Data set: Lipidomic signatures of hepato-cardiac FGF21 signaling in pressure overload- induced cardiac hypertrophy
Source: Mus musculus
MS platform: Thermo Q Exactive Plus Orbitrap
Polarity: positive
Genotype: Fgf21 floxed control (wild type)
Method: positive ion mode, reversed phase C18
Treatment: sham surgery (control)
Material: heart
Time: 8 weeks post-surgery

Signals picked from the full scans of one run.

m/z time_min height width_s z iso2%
222.1965 7.96 1.5e6 29 - -
201.1599 7.96 1.4e6 31 - -
207.1605 7.96 5.6e5 29 - -
155.1544 7.96 4.8e5 35 - -
170.1653 7.96 4.7e5 27 - -
302.2227 7.96 4.6e5 33 - -
320.2332 7.96 4.5e5 27 - -
157.1700 7.96 4.3e5 23 - -
242.2056 7.96 4.3e5 27 - -
283.2128 7.96 4.1e5 21 - -
256.1908 7.96 4.0e5 19 - -
281.2222 7.96 4.0e5 12 - -
218.1541 7.99 4.7e5 19 - -
291.2066 7.99 3.7e5 17 - -
200.1839 7.99 3.7e5 15 - -
822.6018 8.02 1.2e6 13 1 -
987.7498 8.02 5.0e5 12 - -
225.1234 8.02 4.7e5 37 - -
261.2155 8.02 4.5e5 8 - -
396.3320 8.02 4.3e5 33 - -
730.5405 8.06 1.4e6 12 - -
818.6399 8.06 5.6e5 12 - -
981.7396 8.06 5.1e5 10 - -
798.6009 8.09 1.4e6 12 1 -
820.5871 8.12 1.0e6 12 1 -
780.5893 8.12 8.6e5 8 - -
706.5765 8.12 7.1e5 16 - -
1012.7439 8.12 5.0e5 8 - -
783.6380 8.16 1.4e6 16 1 -
207.1686 8.16 5.9e5 25 - -
311.1964 8.16 5.3e5 31 - -
162.1123 8.16 4.7e5 29 - -
244.2019 8.16 3.9e5 16 - -
820.6214 8.19 1.1e6 14 1 -
651.5073 8.25 8.4e5 10 - -
814.5353 8.25 6.8e5 23 1 -
759.5761 8.25 5.2e5 14 - -
907.6311 8.28 1.3e6 12 - -
341.3049 8.28 6.1e5 8 - -
779.5813 8.28 5.7e5 8 - -
